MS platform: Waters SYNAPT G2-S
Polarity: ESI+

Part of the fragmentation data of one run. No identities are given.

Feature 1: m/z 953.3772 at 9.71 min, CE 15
686.9160 -> 0.60
757.0493 -> 0.45
801.6354 -> 0.44
806.7668 -> 0.45
814.9258 -> 0.45
844.6031 -> 0.90
881.4303 -> 0.79
914.3233 -> 0.48
915.9890 -> 0.45
923.5545 -> 1.00
924.8429 -> 0.46
926.5577 -> 0.45
926.6343 -> 0.59
930.3553 -> 0.43
932.5697 -> 0.49
932.9384 -> 0.43
942.8701 -> 0.91
943.8032 -> 0.70
944.6989 -> 0.92
947.5829 -> 0.42
950.3165 -> 0.47
950.7020 -> 0.46

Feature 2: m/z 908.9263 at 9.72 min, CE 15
84.0829 -> 0.53
556.5640 -> 0.39
597.0015 -> 0.39
603.3006 -> 0.36
648.2699 -> 0.40
715.7730 -> 0.48
753.3790 -> 0.55
787.6921 -> 0.60
792.0212 -> 0.49
795.5981 -> 0.44
815.4202 -> 0.39
817.4470 -> 0.42
830.4606 -> 0.36
832.7767 -> 0.88
840.2047 -> 0.42
851.4476 -> 0.73
870.8303 -> 0.81
881.1599 -> 0.47
892.0977 -> 0.55
898.1735 -> 0.41
899.5488 -> 0.57
902.4709 -> 1.00

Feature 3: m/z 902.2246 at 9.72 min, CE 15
598.8275 -> 0.38
659.5026 -> 0.51
710.7877 -> 0.42
726.3784 -> 0.50
726.8012 -> 0.70
741.1466 -> 0.43
782.1506 -> 0.50
788.5663 -> 0.44
808.9100 -> 0.65
812.8807 -> 0.36
823.1888 -> 0.54
843.5107 -> 0.47
846.8014 -> 0.44
875.5753 -> 0.49
881.7550 -> 0.49
882.6052 -> 0.46
891.6682 -> 0.64
891.8694 -> 1.00
892.6398 -> 0.37
892.8768 -> 0.86
894.8679 -> 0.61
900.6896 -> 0.60

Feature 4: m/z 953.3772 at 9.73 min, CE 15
674.8134 -> 0.38
730.1687 -> 0.31
824.5028 -> 0.34
828.8107 -> 0.21
840.9132 -> 0.27
849.2091 -> 0.29
879.4460 -> 0.64
884.1100 -> 0.34
899.6385 -> 1.00
904.2224 -> 0.48
907.7018 -> 0.36
920.1008 -> 0.24
922.0694 -> 0.42
930.7086 -> 0.61
938.7273 -> 0.36
940.6567 -> 0.34
944.0787 -> 0.26
945.4086 -> 0.31
946.2740 -> 0.24
950.6846 -> 0.56
951.1598 -> 0.21
953.3719 -> 0.30

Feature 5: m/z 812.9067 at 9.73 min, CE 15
86.0960 -> 0.58
129.1008 -> 0.36
129.1044 -> 0.79
217.1130 -> 0.52
425.1910 -> 0.39
426.1887 -> 0.37
649.8413 -> 0.62
655.1964 -> 0.44
655.3359 -> 0.42
673.8386 -> 0.49
675.8926 -> 0.67
689.3734 -> 0.37
698.1558 -> 0.43
702.1459 -> 0.77
717.9601 -> 0.39
724.4122 -> 0.57
734.0965 -> 0.71
736.9666 -> 1.00
739.3978 -> 0.80
747.5956 -> 0.57
778.0726 -> 0.62
796.3781 -> 0.41

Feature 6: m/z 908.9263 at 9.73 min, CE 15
136.0758 -> 0.43
186.1023 -> 0.58
466.1846 -> 0.26
643.8600 -> 0.37
691.6326 -> 0.26
701.6378 -> 0.33
794.4337 -> 0.38
800.2316 -> 0.28
801.8501 -> 0.27
801.8930 -> 0.41
813.6076 -> 0.40
815.2124 -> 0.34
831.3291 -> 1.00
854.3241 -> 0.24
856.3582 -> 0.29
856.8640 -> 0.25
860.6442 -> 0.36
862.7442 -> 0.46
862.9634 -> 0.34
873.1385 -> 0.24
877.6450 -> 0.54
898.6155 -> 0.25

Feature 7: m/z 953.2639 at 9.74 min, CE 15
189.0365 -> 0.46
348.7369 -> 0.40
823.2892 -> 0.52
836.3787 -> 1.00
859.6295 -> 0.70
868.3432 -> 0.50
885.3281 -> 0.68
894.7894 -> 0.55
894.8254 -> 0.77
897.9203 -> 0.44
903.8461 -> 0.58
908.8547 -> 0.41
917.0899 -> 0.41
918.2219 -> 0.59
918.2751 -> 0.65
933.0687 -> 0.49
937.6096 -> 0.39
939.0250 -> 0.67
945.5057 -> 0.66
948.3959 -> 0.43
951.0322 -> 0.45
951.6987 -> 0.47

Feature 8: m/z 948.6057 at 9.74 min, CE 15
661.2616 -> 0.48
698.0513 -> 0.43
768.4073 -> 0.43
775.2148 -> 0.59
781.9485 -> 0.48
828.5438 -> 0.55
834.8182 -> 0.43
844.1049 -> 0.45
857.6326 -> 0.43
885.3735 -> 0.54
886.1279 -> 0.55
893.3374 -> 0.52
899.6926 -> 0.44
905.5435 -> 0.47
909.7480 -> 0.56
910.1741 -> 1.00
922.9810 -> 0.52
930.9354 -> 0.65
932.5262 -> 0.43
941.0414 -> 0.59
941.3676 -> 0.75
946.9346 -> 0.50

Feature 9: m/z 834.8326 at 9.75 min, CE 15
438.1710 -> 0.22
507.5923 -> 0.29
573.5372 -> 0.26
609.5584 -> 0.31
633.2877 -> 0.28
638.5911 -> 0.26
653.1620 -> 0.59
664.6504 -> 0.30
664.7507 -> 0.25
671.5071 -> 0.24
683.0926 -> 1.00
715.4950 -> 0.31
734.0835 -> 0.48
754.3998 -> 0.25
765.2296 -> 0.43
772.9965 -> 0.37
780.7026 -> 0.29
787.2567 -> 0.25
787.6752 -> 0.27
818.1486 -> 0.34
831.1953 -> 0.37
833.2733 -> 0.23

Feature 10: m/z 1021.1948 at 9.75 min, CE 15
691.6375 -> 0.58
855.1675 -> 0.26
857.7833 -> 0.28
863.5607 -> 0.33
864.0211 -> 0.42
918.2288 -> 0.34
953.4495 -> 1.00
960.0472 -> 0.29
964.7195 -> 0.30
973.7424 -> 0.24
975.4821 -> 0.26
987.0494 -> 0.32
997.8282 -> 0.25
1009.2590 -> 0.24
1010.3633 -> 0.34
1015.3322 -> 0.41
1015.9386 -> 0.27
1016.4481 -> 0.38
1017.1486 -> 0.31
1017.4970 -> 0.27
1018.0481 -> 0.26
1021.1808 -> 0.54

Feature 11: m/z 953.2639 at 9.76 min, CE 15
87.0571 -> 0.44
670.3468 -> 0.58
816.1961 -> 0.85
831.1993 -> 0.54
842.1353 -> 1.00
850.0493 -> 0.48
856.2844 -> 0.50
891.4907 -> 0.43
900.0993 -> 0.40
901.4592 -> 0.45
902.6257 -> 0.80
903.4857 -> 0.42
906.6877 -> 0.43
918.6988 -> 0.46
925.1827 -> 0.52
941.0151 -> 0.52
946.7321 -> 0.65
949.0334 -> 0.90
949.6528 -> 0.62
951.0218 -> 0.59
951.2957 -> 0.66
951.6621 -> 0.46

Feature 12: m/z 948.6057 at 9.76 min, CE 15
114.0064 -> 1.00
136.0763 -> 0.24
755.8655 -> 0.18
775.9849 -> 0.26
776.9391 -> 0.51
786.3417 -> 0.22
805.5007 -> 0.24
818.8675 -> 0.19
822.3258 -> 0.36
830.5937 -> 0.18
830.8410 -> 0.18
858.0975 -> 0.27
866.3586 -> 0.36
887.4526 -> 0.22
893.9265 -> 0.36
896.8891 -> 0.74
908.2538 -> 0.18
918.4896 -> 0.29
919.3682 -> 0.31
928.0299 -> 0.23
936.5500 -> 0.22
938.8676 -> 0.19

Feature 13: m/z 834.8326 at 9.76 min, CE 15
86.0975 -> 0.39
119.0477 -> 0.33
129.1020 -> 1.00
372.8486 -> 0.49
469.7576 -> 0.51
557.2685 -> 0.32
570.8041 -> 0.38
590.3495 -> 0.48
703.8813 -> 0.47
737.5628 -> 0.45
740.7096 -> 0.39
745.8277 -> 0.41
752.6252 -> 0.36
760.2219 -> 0.41
767.6602 -> 0.40
771.1108 -> 0.55
781.1910 -> 0.48
782.3717 -> 0.44
795.4277 -> 0.32
797.1445 -> 0.33
805.5629 -> 0.62
815.5438 -> 0.40

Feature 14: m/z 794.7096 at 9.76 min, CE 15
84.0809 -> 0.52
86.0966 -> 0.66
103.0508 -> 0.50
120.0813 -> 0.85
129.1040 -> 1.00
273.9386 -> 0.78
516.9894 -> 0.48
543.9102 -> 0.82
661.5538 -> 0.47
676.7834 -> 0.48
678.8618 -> 0.53
691.4019 -> 0.67
714.5575 -> 0.48
727.3765 -> 0.84
738.7242 -> 0.66
744.4211 -> 0.77
756.0366 -> 0.80
756.6704 -> 0.74
757.5872 -> 0.95
765.1575 -> 0.60
772.4254 -> 0.86
786.9315 -> 0.87

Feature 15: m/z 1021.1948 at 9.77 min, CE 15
86.0977 -> 0.48
739.5973 -> 0.46
757.3176 -> 0.83
779.5765 -> 0.89
783.1568 -> 0.70
793.4988 -> 0.54
838.4208 -> 0.94
870.1178 -> 0.75
876.6254 -> 0.47
894.9069 -> 0.53
912.7538 -> 0.63
923.8463 -> 0.52
960.2430 -> 0.72
962.8606 -> 0.48
996.6605 -> 0.51
1002.6772 -> 0.58
1002.7594 -> 0.93
1006.1118 -> 0.59
1008.6553 -> 0.47
1016.8912 -> 1.00
1017.5286 -> 0.73
1019.0316 -> 0.63

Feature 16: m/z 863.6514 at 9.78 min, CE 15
60.9141 -> 0.36
63.0104 -> 0.40
65.0848 -> 0.47
87.8727 -> 0.56
96.8637 -> 0.27
175.8746 -> 0.26
398.3918 -> 0.24
755.9666 -> 0.82
758.6660 -> 0.28
793.5594 -> 0.35
797.9692 -> 0.50
810.9070 -> 0.34
818.1667 -> 0.36
822.6936 -> 0.59
825.2846 -> 0.51
829.1089 -> 0.84
829.9752 -> 1.00
847.8870 -> 0.29
853.4229 -> 0.45
854.2617 -> 0.44
856.5244 -> 0.24
856.7906 -> 0.65

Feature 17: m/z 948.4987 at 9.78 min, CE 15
170.0505 -> 0.28
393.1187 -> 0.28
568.8081 -> 0.26
693.7313 -> 0.32
784.6030 -> 0.31
803.3280 -> 0.24
824.6457 -> 0.28
829.3135 -> 0.28
836.5460 -> 0.31
836.7894 -> 0.43
847.5031 -> 0.25
853.9438 -> 0.37
876.0627 -> 0.36
876.9265 -> 0.26
889.1141 -> 0.34
923.9863 -> 0.26
933.6033 -> 0.35
933.7717 -> 0.34
938.1291 -> 0.30
938.4329 -> 0.49
940.0535 -> 0.39
941.5741 -> 1.00

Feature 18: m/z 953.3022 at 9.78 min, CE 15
679.6701 -> 0.35
712.0304 -> 0.58
776.1293 -> 0.45
807.7045 -> 1.00
817.4360 -> 0.37
831.6491 -> 0.46
867.0515 -> 0.45
868.7443 -> 0.37
875.6775 -> 0.40
888.8173 -> 0.37
896.3394 -> 0.45
903.7885 -> 0.36
905.8262 -> 0.40
907.6295 -> 0.41
914.7255 -> 0.60
914.9136 -> 0.41
940.4958 -> 0.36
940.8378 -> 0.65
941.4418 -> 0.48
941.9612 -> 0.43
942.0972 -> 0.66
949.4870 -> 0.36

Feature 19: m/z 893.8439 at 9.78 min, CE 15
129.1021 -> 0.37
260.3083 -> 0.45
656.4761 -> 0.54
683.2500 -> 0.53
695.0167 -> 0.50
778.2311 -> 0.41
810.1939 -> 0.50
824.4562 -> 0.46
825.0138 -> 0.48
854.2791 -> 0.42
864.8628 -> 0.50
867.1483 -> 0.46
872.4932 -> 0.39
879.5302 -> 0.41
880.2625 -> 0.72
881.5367 -> 0.45
882.0103 -> 0.80
882.9139 -> 0.49
886.0809 -> 0.69
886.8917 -> 0.38
888.0941 -> 1.00
890.6688 -> 0.77

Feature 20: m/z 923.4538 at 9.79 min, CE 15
129.1018 -> 0.27
170.8724 -> 0.54
350.0223 -> 0.27
438.8455 -> 0.19
707.8948 -> 0.20
731.8278 -> 0.30
770.8250 -> 0.24
771.7693 -> 0.29
771.8118 -> 0.27
830.4288 -> 0.24
849.5078 -> 0.24
861.0683 -> 0.24
874.2852 -> 0.23
877.0418 -> 0.20
877.8862 -> 0.19
880.3925 -> 0.41
881.1774 -> 0.20
892.7738 -> 0.30
894.6877 -> 1.00
898.8231 -> 0.37
913.6960 -> 0.20
919.1890 -> 0.21

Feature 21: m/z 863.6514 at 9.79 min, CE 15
110.0730 -> 0.32
120.0813 -> 0.40
136.0772 -> 0.34
700.7319 -> 0.40
741.0557 -> 0.29
767.0355 -> 0.30
776.5676 -> 0.31
782.5784 -> 1.00
785.4107 -> 0.33
794.4337 -> 0.31
803.2978 -> 0.35
815.3790 -> 0.60
818.4597 -> 0.36
829.6223 -> 0.31
831.6147 -> 0.32
832.8364 -> 0.47
834.9213 -> 0.37
853.0916 -> 0.82
853.3087 -> 0.60
858.4993 -> 0.50
859.2893 -> 0.58
859.8923 -> 0.40

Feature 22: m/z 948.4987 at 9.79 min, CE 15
608.4842 -> 0.33
727.3937 -> 0.26
775.0361 -> 0.47
793.7652 -> 0.26
794.6504 -> 0.32
807.7935 -> 0.30
819.4869 -> 0.34
836.4593 -> 0.40
845.9595 -> 1.00
860.4220 -> 0.27
877.5925 -> 0.35
886.0696 -> 0.45
891.5374 -> 0.52
896.3201 -> 0.36
906.3723 -> 0.27
911.0685 -> 0.23
928.8092 -> 0.27
930.1157 -> 0.24
936.8717 -> 0.50
938.7783 -> 0.40
943.1172 -> 0.44
945.5497 -> 0.26

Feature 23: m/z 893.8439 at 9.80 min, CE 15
645.3072 -> 0.25
728.3896 -> 0.24
758.0202 -> 0.28
804.7815 -> 0.51
809.0835 -> 0.38
810.2097 -> 0.40
824.4908 -> 0.28
824.7815 -> 0.25
832.9750 -> 0.76
839.1802 -> 0.29
852.1917 -> 0.50
854.7648 -> 0.26
859.2678 -> 0.64
859.7602 -> 0.30
868.1889 -> 0.26
875.9752 -> 0.24
883.0947 -> 0.32
885.2371 -> 0.34
887.0919 -> 0.50
887.3188 -> 1.00
889.2734 -> 0.29
890.8576 -> 0.41

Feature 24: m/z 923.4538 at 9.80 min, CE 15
86.0990 -> 0.53
520.7286 -> 0.78
672.8232 -> 0.50
737.5007 -> 0.53
749.7050 -> 0.65
779.9935 -> 0.69
788.5997 -> 0.55
797.5618 -> 0.52
815.0820 -> 0.51
817.4537 -> 0.83
834.9006 -> 0.67
835.8605 -> 0.60
840.6100 -> 1.00
853.8103 -> 0.88
866.7881 -> 0.64
884.3137 -> 0.68
884.5262 -> 0.98
896.5403 -> 0.82
898.9542 -> 0.61
899.3424 -> 0.95
903.9114 -> 0.55
913.1925 -> 0.90

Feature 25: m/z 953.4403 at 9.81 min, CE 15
184.2236 -> 0.78
807.9404 -> 0.63
844.1077 -> 0.47
865.6409 -> 0.56
868.1630 -> 0.60
868.7646 -> 0.60
875.3981 -> 0.83
879.3615 -> 0.45
892.0651 -> 0.60
903.2230 -> 0.48
908.0222 -> 0.57
909.0637 -> 0.58
915.6275 -> 1.00
922.1236 -> 0.83
929.3891 -> 0.62
929.8265 -> 0.75
937.8368 -> 0.58
938.3519 -> 0.86
938.5754 -> 0.69
940.2348 -> 0.57
947.1476 -> 0.49
948.0754 -> 0.47

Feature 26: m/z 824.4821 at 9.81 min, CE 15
141.0677 -> 0.39
208.1340 -> 0.56
584.0778 -> 0.39
604.3652 -> 0.39
610.0898 -> 0.48
617.0703 -> 0.31
663.9299 -> 0.65
668.1877 -> 0.34
682.8104 -> 1.00
704.8669 -> 0.36
711.3815 -> 0.62
718.0380 -> 0.32
726.3284 -> 0.56
736.9250 -> 0.48
751.1627 -> 0.32
752.4020 -> 0.58
780.2377 -> 0.37
782.5418 -> 0.46
806.7261 -> 0.38
808.5250 -> 0.36
817.3898 -> 0.71
818.4678 -> 0.32

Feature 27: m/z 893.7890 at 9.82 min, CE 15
129.1039 -> 0.31
669.5999 -> 0.25
675.8726 -> 0.28
681.6398 -> 0.32
744.9849 -> 0.31
756.0815 -> 0.29
781.9473 -> 0.28
804.5458 -> 0.37
830.7300 -> 0.40
836.8969 -> 0.39
843.1874 -> 0.32
844.3618 -> 0.34
847.2949 -> 0.23
855.1671 -> 0.45
855.6205 -> 0.38
856.6490 -> 0.24
858.5272 -> 1.00
866.9370 -> 0.30
872.0660 -> 0.22
878.2634 -> 0.31
881.0996 -> 0.59
890.4136 -> 0.28

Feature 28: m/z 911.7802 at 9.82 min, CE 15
666.8609 -> 0.35
667.6956 -> 0.34
686.3960 -> 0.32
688.3730 -> 0.29
770.9067 -> 0.41
776.0804 -> 0.31
799.2203 -> 0.40
812.8684 -> 0.42
814.3621 -> 0.47
819.2249 -> 0.39
822.9786 -> 0.30
824.6600 -> 1.00
837.0676 -> 0.69
841.2432 -> 0.27
856.9425 -> 0.27
868.1240 -> 0.27
871.3240 -> 0.44
876.6969 -> 0.26
879.5238 -> 0.27
887.0664 -> 0.45
892.9506 -> 0.35
898.2969 -> 0.41

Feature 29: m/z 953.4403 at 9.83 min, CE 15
805.9111 -> 0.62
813.3285 -> 0.87
819.1492 -> 0.50
823.6089 -> 0.81
847.5573 -> 0.55
851.9020 -> 0.56
866.2836 -> 0.87
870.3555 -> 0.63
919.6539 -> 0.70
921.4260 -> 0.69
932.2093 -> 0.57
935.5729 -> 0.48
936.4062 -> 0.80
939.0151 -> 0.64
943.3401 -> 0.48
948.8658 -> 0.48
949.0815 -> 0.78
950.1824 -> 1.00
951.1995 -> 0.65
951.2355 -> 0.55
951.4270 -> 0.73
953.4365 -> 0.53

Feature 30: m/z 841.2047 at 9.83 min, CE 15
120.0808 -> 0.93
152.1476 -> 0.35
548.5668 -> 0.45
631.4079 -> 0.66
694.7448 -> 1.00
717.9498 -> 0.38
719.2548 -> 0.57
733.0028 -> 0.39
736.3765 -> 0.46
752.6629 -> 0.69
757.3363 -> 0.34
770.7878 -> 0.79
773.1585 -> 0.55
774.8015 -> 0.65
783.7422 -> 0.40
787.7043 -> 0.49
789.4951 -> 0.91
802.9388 -> 0.49
829.4377 -> 0.38
835.1780 -> 0.35
836.5676 -> 0.57
838.0925 -> 0.73

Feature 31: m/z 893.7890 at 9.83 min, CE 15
84.0822 -> 0.38
129.1033 -> 0.56
658.3485 -> 0.37
703.3492 -> 0.38
776.6955 -> 0.53
778.9366 -> 0.70
785.1226 -> 0.81
791.8627 -> 0.42
809.6125 -> 1.00
813.5415 -> 0.37
823.8344 -> 0.85
846.6433 -> 0.37
859.1996 -> 0.58
863.6379 -> 0.43
867.1419 -> 0.45
870.5292 -> 0.54
870.8788 -> 0.68
871.2458 -> 0.61
873.1230 -> 0.43
876.3617 -> 0.50
881.9006 -> 0.69
891.4972 -> 0.40

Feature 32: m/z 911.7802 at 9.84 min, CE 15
129.1025 -> 0.53
572.7709 -> 0.48
611.3909 -> 0.69
653.8445 -> 0.43
663.7756 -> 0.64
712.3948 -> 0.53
718.8647 -> 0.46
751.7415 -> 1.00
770.8342 -> 0.43
776.1474 -> 0.47
781.3559 -> 0.44
785.1701 -> 0.50
825.7145 -> 0.48
833.7849 -> 0.50
837.4562 -> 0.43
837.8771 -> 0.59
845.3391 -> 0.47
866.9938 -> 0.70
882.7544 -> 0.97
883.4365 -> 0.43
885.8160 -> 0.62
908.0444 -> 0.53

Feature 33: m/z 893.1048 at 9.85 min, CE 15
115.1044 -> 0.41
157.9138 -> 0.43
500.8541 -> 0.39
751.9644 -> 1.00
786.6618 -> 0.40
794.9660 -> 0.44
801.2050 -> 0.54
811.3549 -> 0.43
820.7324 -> 0.79
822.2084 -> 0.82
832.7606 -> 0.72
843.4158 -> 0.98
844.4208 -> 0.50
845.0195 -> 0.45
846.7579 -> 0.45
861.6519 -> 0.85
866.6528 -> 0.41
872.9564 -> 0.77
880.7815 -> 0.39
885.7312 -> 0.89
885.9064 -> 0.67
886.4598 -> 0.40

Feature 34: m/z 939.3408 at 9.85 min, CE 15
136.0774 -> 0.38
595.1837 -> 0.39
666.1924 -> 0.64
677.3705 -> 0.44
753.8455 -> 0.36
781.9059 -> 0.38
786.6030 -> 0.43
805.4611 -> 0.41
818.7446 -> 0.88
833.6059 -> 0.39
838.7148 -> 0.59
848.5779 -> 0.40
851.5050 -> 0.83
866.9846 -> 0.50
879.1133 -> 0.39
898.8814 -> 0.69
899.6493 -> 0.38
907.5701 -> 0.41
907.7567 -> 0.38
909.1118 -> 0.37
930.9483 -> 0.69
934.3529 -> 1.00

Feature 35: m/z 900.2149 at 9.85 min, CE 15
86.0966 -> 0.16
142.9444 -> 1.00
196.8469 -> 0.30
598.6887 -> 0.13
695.0679 -> 0.30
697.9485 -> 0.14
783.9328 -> 0.22
784.8724 -> 0.19
799.1285 -> 0.15
800.1688 -> 0.26
808.9362 -> 0.28
811.5903 -> 0.14
815.7944 -> 0.13
843.3938 -> 0.14
844.2012 -> 0.18
862.4436 -> 0.21
871.5881 -> 0.17
889.1559 -> 0.18
889.2146 -> 0.12
896.3461 -> 0.15
896.4459 -> 0.13
898.5726 -> 0.27

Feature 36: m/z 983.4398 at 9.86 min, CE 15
594.5176 -> 0.55
687.8434 -> 0.49
724.6416 -> 0.48
735.6691 -> 1.00
747.4044 -> 0.43
793.1546 -> 0.54
810.3486 -> 0.47
838.9722 -> 0.50
840.0361 -> 0.44
860.2436 -> 0.47
860.5530 -> 0.68
864.0232 -> 0.55
867.7056 -> 0.44
879.7503 -> 0.49
883.8460 -> 0.47
891.4710 -> 0.52
904.8990 -> 0.43
905.8361 -> 0.48
937.8167 -> 0.47
948.4335 -> 0.77
957.1265 -> 0.42
970.2803 -> 0.62

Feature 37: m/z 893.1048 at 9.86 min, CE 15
629.8616 -> 0.34
643.9185 -> 0.31
770.0308 -> 0.29
781.3010 -> 0.35
803.3017 -> 0.40
803.5632 -> 0.36
806.2304 -> 0.32
825.0132 -> 0.31
836.9476 -> 0.44
838.3400 -> 0.44
844.3937 -> 0.60
850.0561 -> 0.51
862.9508 -> 0.29
868.4648 -> 0.30
869.3831 -> 0.33
871.9749 -> 0.36
875.5566 -> 0.43
877.6632 -> 0.54
882.6055 -> 0.56
888.4069 -> 1.00
891.0991 -> 0.41
891.5950 -> 0.45

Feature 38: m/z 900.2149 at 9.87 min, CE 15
120.0824 -> 0.62
129.1027 -> 0.61
744.3906 -> 1.00
756.8619 -> 0.46
772.4921 -> 0.52
781.2043 -> 0.39
787.0533 -> 0.48
787.4494 -> 0.41
788.1172 -> 0.47
788.3041 -> 0.55
824.5599 -> 0.39
831.4179 -> 0.53
832.5083 -> 0.51
843.4434 -> 0.71
853.8447 -> 0.49
854.5461 -> 0.47
874.1722 -> 0.42
875.5546 -> 0.57
879.8932 -> 0.44
886.9995 -> 0.60
889.5406 -> 0.40
896.6144 -> 0.41

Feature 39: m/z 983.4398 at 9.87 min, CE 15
514.0782 -> 0.51
622.8735 -> 0.57
623.9833 -> 0.80
714.2593 -> 0.60
723.1755 -> 0.92
740.3206 -> 0.54
770.7805 -> 0.63
782.7191 -> 1.00
788.5343 -> 0.74
799.0381 -> 0.51
823.3948 -> 0.80
874.3202 -> 0.64
875.4967 -> 0.57
891.4398 -> 0.51
895.7833 -> 0.55
918.3016 -> 0.76
940.0915 -> 0.64
943.1476 -> 0.55
950.7207 -> 0.54
966.3254 -> 0.57
972.6841 -> 0.69
980.3283 -> 0.62

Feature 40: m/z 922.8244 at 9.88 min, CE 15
50.9024 -> 0.84
59.0282 -> 0.38
68.9837 -> 0.34
73.8931 -> 0.35
98.9377 -> 0.53
777.0731 -> 0.40
807.9158 -> 0.45
820.2344 -> 0.50
845.8869 -> 0.41
848.6427 -> 0.39
850.2084 -> 0.35
854.9161 -> 0.43
857.4680 -> 0.35
873.9506 -> 0.36
886.9763 -> 0.57
888.4983 -> 0.57
894.5602 -> 0.36
903.1578 -> 0.48
905.8384 -> 1.00
914.1934 -> 0.46
914.6686 -> 0.40
915.0584 -> 0.39

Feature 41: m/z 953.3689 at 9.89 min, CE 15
161.8071 -> 1.00
781.0096 -> 0.46
793.2243 -> 0.38
824.4946 -> 0.38
852.2426 -> 0.63
859.3772 -> 0.36
878.5140 -> 0.41
890.5142 -> 0.35
895.0375 -> 0.37
903.9605 -> 0.43
907.4760 -> 0.31
907.6212 -> 0.37
909.7247 -> 0.57
911.2754 -> 0.41
912.7728 -> 0.66
932.9302 -> 0.66
935.9827 -> 0.38
940.8508 -> 0.33
948.7985 -> 0.35
949.3260 -> 0.39
950.5957 -> 0.47
951.5633 -> 0.46

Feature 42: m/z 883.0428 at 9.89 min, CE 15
120.0817 -> 0.42
157.1233 -> 0.54
169.0969 -> 0.40
190.7751 -> 0.51
304.0902 -> 0.82
431.9634 -> 0.62
586.5995 -> 0.66
653.5730 -> 0.41
674.9995 -> 0.41
742.3219 -> 0.41
773.4142 -> 0.40
788.4272 -> 1.00
793.7593 -> 0.69
803.2721 -> 0.56
806.7109 -> 0.80
818.0029 -> 0.68
825.3851 -> 0.42
838.4656 -> 0.59
844.2941 -> 0.43
859.1273 -> 0.88
873.1519 -> 0.48
878.1342 -> 0.89

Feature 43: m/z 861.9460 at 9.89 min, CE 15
84.0444 -> 0.50
86.0979 -> 0.70
120.0820 -> 0.77
477.2712 -> 0.73
585.3198 -> 0.74
648.8359 -> 0.49
670.4025 -> 0.73
673.7324 -> 0.51
682.8653 -> 0.56
685.3464 -> 0.60
694.5228 -> 0.51
696.3890 -> 0.74
743.5852 -> 0.96
746.3264 -> 0.49
746.9921 -> 0.55
763.0810 -> 0.68
799.9686 -> 0.59
805.9819 -> 0.92
827.2581 -> 0.50
829.4612 -> 0.97
848.4378 -> 0.69
856.5330 -> 1.00

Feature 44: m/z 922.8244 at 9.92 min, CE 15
185.0579 -> 0.48
197.1651 -> 0.55
283.2020 -> 0.47
580.5337 -> 0.52
645.5959 -> 0.81
694.3837 -> 1.00
763.1420 -> 0.53
779.5909 -> 0.48
791.6288 -> 0.48
794.0353 -> 0.67
810.3775 -> 0.69
812.2887 -> 0.59
829.1317 -> 0.60
831.2003 -> 0.76
839.8524 -> 0.59
845.4517 -> 0.54
852.9297 -> 0.54
857.2522 -> 0.59
889.2713 -> 0.49
894.0898 -> 1.00
913.7057 -> 0.67
917.1498 -> 0.70

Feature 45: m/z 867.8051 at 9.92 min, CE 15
86.0964 -> 0.89
96.0459 -> 0.43
110.0729 -> 0.51
119.0523 -> 0.57
120.0805 -> 0.70
221.1339 -> 0.51
241.1072 -> 0.52
307.1093 -> 0.46
312.1602 -> 0.52
544.2673 -> 0.45
611.9762 -> 0.82
621.7021 -> 0.52
643.3065 -> 1.00
652.0572 -> 0.64
659.7369 -> 0.51
746.4050 -> 0.59
755.3947 -> 0.53
771.1382 -> 0.72
778.3859 -> 0.54
786.9048 -> 0.45
838.0155 -> 0.55
860.2082 -> 0.43

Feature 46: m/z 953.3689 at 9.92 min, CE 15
120.0802 -> 0.38
129.1033 -> 0.47
438.7709 -> 0.36
625.9229 -> 0.37
645.1950 -> 0.32
680.3358 -> 0.34
691.4881 -> 1.00
692.0190 -> 0.55
733.1110 -> 0.36
749.4191 -> 0.34
814.4019 -> 0.45
838.8983 -> 0.58
861.4298 -> 0.58
875.8004 -> 0.41
921.4707 -> 0.36
921.7950 -> 0.37
927.5529 -> 0.32
933.9451 -> 0.45
934.6399 -> 0.34
940.0536 -> 0.43
947.9631 -> 0.40
948.7852 -> 0.57

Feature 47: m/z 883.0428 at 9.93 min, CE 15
84.0460 -> 0.46
120.0821 -> 1.00
129.1019 -> 0.63
213.1094 -> 0.32
341.1956 -> 0.29
658.3873 -> 0.41
676.3584 -> 0.29
720.0575 -> 0.36
720.3181 -> 0.32
737.6984 -> 0.31
741.9092 -> 0.58
742.1380 -> 0.38
761.1497 -> 0.51
778.0543 -> 0.35
796.4172 -> 0.50
798.4401 -> 0.38
802.7716 -> 0.33
803.6296 -> 0.38
827.4709 -> 0.29
849.8743 -> 0.65
852.7558 -> 0.63
867.8691 -> 0.33

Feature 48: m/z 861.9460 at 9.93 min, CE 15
70.0646 -> 0.46
129.1030 -> 0.40
199.0757 -> 0.38
215.1417 -> 0.28
542.3635 -> 0.47
638.0660 -> 0.28
718.8907 -> 0.39
732.0627 -> 0.28
737.0734 -> 0.42
747.1761 -> 0.30
750.5928 -> 0.50
755.2365 -> 0.31
791.4201 -> 0.29
814.4268 -> 0.35
817.9467 -> 0.43
819.9521 -> 0.85
826.3589 -> 0.30
834.9900 -> 0.50
835.6736 -> 0.48
839.6649 -> 1.00
840.7647 -> 0.35
850.4582 -> 0.30

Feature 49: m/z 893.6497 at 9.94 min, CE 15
53.0429 -> 0.50
67.8831 -> 0.64
93.1184 -> 1.00
227.1273 -> 0.47
779.8945 -> 0.93
788.2803 -> 0.77
792.2357 -> 0.34
812.6006 -> 0.52
818.2015 -> 0.91
818.6284 -> 0.65
830.1861 -> 0.40
839.0290 -> 0.53
851.6750 -> 0.44
852.3765 -> 0.42
855.2682 -> 0.42
857.1180 -> 0.36
862.8185 -> 0.64
873.5676 -> 0.39
877.3920 -> 0.51
883.6127 -> 0.56
885.7247 -> 0.81
887.4074 -> 0.84

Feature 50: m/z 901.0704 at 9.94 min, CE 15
355.2326 -> 0.28
590.5723 -> 0.28
644.3331 -> 0.29
657.5124 -> 0.29
679.5144 -> 0.44
732.6382 -> 0.34
741.0166 -> 0.34
742.6201 -> 0.41
766.2880 -> 0.36
769.1730 -> 0.35
778.9661 -> 0.41
781.7166 -> 0.46
790.5869 -> 0.36
832.4265 -> 0.27
838.4310 -> 0.29
852.0312 -> 0.36
865.7890 -> 0.31
875.8831 -> 0.32
876.0362 -> 0.39
880.3043 -> 0.32
894.4536 -> 0.33
899.0308 -> 1.00

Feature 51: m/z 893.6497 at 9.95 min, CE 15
120.0808 -> 0.32
516.7678 -> 0.31
700.3619 -> 0.30
734.3734 -> 0.66
774.2948 -> 0.29
785.8625 -> 0.33
813.1320 -> 0.28
822.2802 -> 0.29
825.0025 -> 0.42
831.5192 -> 0.47
849.3995 -> 0.39
857.3585 -> 1.00
863.9238 -> 0.41
865.0622 -> 0.62
865.0770 -> 0.54
870.8779 -> 0.40
876.4797 -> 0.39
879.7375 -> 0.53
882.4567 -> 0.53
883.1572 -> 0.57
883.7212 -> 0.42
891.0336 -> 0.40

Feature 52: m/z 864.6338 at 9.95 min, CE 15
201.0733 -> 0.56
214.2362 -> 1.00
299.1042 -> 0.37
381.3349 -> 0.41
440.2290 -> 0.41
580.9620 -> 0.41
640.3477 -> 0.56
655.3642 -> 0.44
685.4894 -> 0.37
720.2572 -> 0.42
723.5355 -> 0.72
724.3746 -> 0.45
745.7538 -> 0.52
772.0791 -> 0.38
773.1596 -> 0.43
778.4413 -> 0.41
816.6946 -> 0.43
838.6521 -> 0.60
840.2766 -> 0.44
849.1953 -> 0.70
856.2126 -> 0.43
858.1713 -> 0.64

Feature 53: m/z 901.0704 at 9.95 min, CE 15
86.0979 -> 0.80
120.0824 -> 0.57
129.1031 -> 0.48
291.1599 -> 0.49
422.1865 -> 0.57
537.8425 -> 0.49
611.0676 -> 0.52
693.8573 -> 0.47
717.7415 -> 0.50
739.1508 -> 0.68
764.7056 -> 0.77
765.1479 -> 0.60
793.4196 -> 0.45
817.4567 -> 0.50
820.5822 -> 0.51
824.6318 -> 0.66
831.4124 -> 1.00
869.6990 -> 0.61
872.4699 -> 0.74
880.6239 -> 0.66
882.3087 -> 0.53
891.7726 -> 0.45

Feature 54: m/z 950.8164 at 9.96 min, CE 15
75.0190 -> 0.60
431.8180 -> 0.47
762.0195 -> 0.39
771.1744 -> 0.61
799.1245 -> 0.53
829.6984 -> 0.62
845.9504 -> 0.38
847.2211 -> 0.56
867.6528 -> 0.57
868.6178 -> 0.45
873.1377 -> 0.39
881.2517 -> 0.55
890.0333 -> 0.58
918.5602 -> 0.90
918.6525 -> 0.93
922.1053 -> 0.56
923.3287 -> 0.61
927.2585 -> 0.68
931.4294 -> 0.40
940.8315 -> 0.38
941.3231 -> 1.00
941.6201 -> 0.83

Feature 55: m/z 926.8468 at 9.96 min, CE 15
192.8186 -> 0.38
547.4478 -> 0.93
618.3536 -> 0.38
687.9080 -> 0.37
691.1088 -> 0.50
696.1570 -> 0.45
763.5453 -> 1.00
807.2725 -> 0.42
808.2391 -> 0.62
835.9762 -> 0.54
861.0484 -> 0.67
865.7395 -> 0.56
868.3622 -> 0.47
875.2179 -> 0.40
887.5360 -> 0.49
893.1531 -> 0.63
902.9421 -> 0.77
904.6418 -> 0.44
910.3278 -> 0.52
911.6311 -> 0.46
921.0720 -> 0.56
923.9794 -> 0.38

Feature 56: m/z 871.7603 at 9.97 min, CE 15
222.9839 -> 0.68
280.1264 -> 1.00
455.2672 -> 0.52
515.7547 -> 0.57
553.1180 -> 0.71
604.6661 -> 0.93
614.3462 -> 0.83
701.8666 -> 0.96
712.6890 -> 0.56
747.7570 -> 0.82
756.2129 -> 0.96
760.3604 -> 0.41
767.9316 -> 0.51
770.7430 -> 0.54
781.1121 -> 0.48
815.8115 -> 0.65
836.8465 -> 0.48
837.9785 -> 0.67
841.7981 -> 0.85
842.4592 -> 0.50
851.1101 -> 0.37
857.0602 -> 0.42

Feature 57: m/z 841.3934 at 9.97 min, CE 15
120.0811 -> 0.67
335.3533 -> 1.00
573.5302 -> 0.28
662.7366 -> 0.28
667.1768 -> 0.28
699.7247 -> 0.41
710.5959 -> 0.31
732.5142 -> 0.41
758.7784 -> 0.34
781.2881 -> 0.58
785.5306 -> 0.58
795.6730 -> 0.47
811.6911 -> 0.37
818.7115 -> 0.79
825.9092 -> 0.34
826.7985 -> 0.37
828.1605 -> 0.32
830.0599 -> 0.65
833.7657 -> 0.52
833.9974 -> 0.49
835.6147 -> 0.36
836.9504 -> 0.28

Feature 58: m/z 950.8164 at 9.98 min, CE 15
86.0976 -> 0.31
531.1171 -> 0.32
582.7147 -> 0.20
629.7893 -> 0.20
715.3522 -> 0.37
725.6774 -> 0.23
755.7895 -> 0.21
767.0991 -> 0.25
792.8902 -> 0.42
810.6614 -> 0.65
856.0140 -> 0.80
858.9746 -> 0.21
861.8131 -> 0.43
863.2082 -> 0.24
873.5238 -> 0.24
901.5096 -> 0.26
920.5083 -> 0.21
931.5955 -> 0.40
938.2321 -> 0.72
940.9122 -> 0.21
941.5353 -> 0.40
942.2349 -> 1.00

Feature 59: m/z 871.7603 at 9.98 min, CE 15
129.1014 -> 0.33
159.0916 -> 0.39
301.0499 -> 1.00
527.5427 -> 0.37
579.3343 -> 0.37
614.1409 -> 0.35
626.4695 -> 0.33
642.4711 -> 0.58
675.9608 -> 0.75
682.6769 -> 0.50
688.2045 -> 0.54
696.6812 -> 0.35
718.3973 -> 0.46
736.0770 -> 0.42
741.9838 -> 0.80
752.7557 -> 0.40
773.3976 -> 0.60
795.3325 -> 0.39
817.1470 -> 0.47
833.7170 -> 0.57
846.3564 -> 0.34
869.1811 -> 0.38

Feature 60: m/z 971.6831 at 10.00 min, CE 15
229.8983 -> 0.65
231.0262 -> 0.40
702.7524 -> 0.73
782.4261 -> 0.53
816.1736 -> 0.30
816.2787 -> 0.26
838.1764 -> 0.69
851.8280 -> 0.38
869.9758 -> 0.26
870.9369 -> 0.51
883.4338 -> 0.35
888.7692 -> 0.25
894.6125 -> 0.40
897.6226 -> 0.50
910.1118 -> 0.33
946.9348 -> 0.42
953.5836 -> 0.29
953.9459 -> 0.28
961.5438 -> 1.00
964.8322 -> 0.46
968.7018 -> 0.32
970.1648 -> 0.41

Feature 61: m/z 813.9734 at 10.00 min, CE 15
136.0766 -> 0.41
376.1705 -> 0.33
543.3206 -> 0.56
582.2916 -> 1.00
603.2004 -> 0.79
621.9766 -> 0.33
642.8502 -> 0.43
656.0675 -> 0.78
670.6522 -> 0.33
673.3323 -> 0.40
682.3922 -> 0.43
690.8107 -> 0.80
696.4113 -> 0.40
710.0659 -> 0.34
742.5485 -> 0.61
745.5533 -> 0.74
748.5720 -> 0.41
776.3785 -> 0.34
781.2216 -> 0.42
788.6766 -> 0.88
793.9290 -> 0.46
806.4378 -> 0.45

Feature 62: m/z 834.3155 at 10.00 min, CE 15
285.7133 -> 1.00
288.1390 -> 0.31
452.3642 -> 0.27
517.9160 -> 0.31
597.0267 -> 0.89
685.0736 -> 0.84
692.7924 -> 0.27
696.8491 -> 0.45
729.8283 -> 0.28
732.1610 -> 0.56
732.9684 -> 0.37
750.1384 -> 0.45
759.3518 -> 0.39
761.7923 -> 0.42
785.2401 -> 0.59
795.2408 -> 0.64
800.8368 -> 0.68
804.2111 -> 0.31
812.1040 -> 0.65
830.1044 -> 0.35
830.3116 -> 0.41
832.2523 -> 0.29

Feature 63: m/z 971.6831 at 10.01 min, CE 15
268.1499 -> 0.27
622.3060 -> 0.26
660.6435 -> 0.28
684.3939 -> 0.34
747.4103 -> 0.27
755.0783 -> 0.30
782.6309 -> 0.40
796.4081 -> 0.31
801.9195 -> 0.29
805.4827 -> 0.80
811.4208 -> 0.36
811.7066 -> 0.51
821.4942 -> 0.43
826.0948 -> 0.30
835.1024 -> 0.26
839.7931 -> 0.37
847.8622 -> 0.30
883.9935 -> 0.54
890.4825 -> 0.32
905.4812 -> 0.53
947.5072 -> 0.29
956.6761 -> 1.00
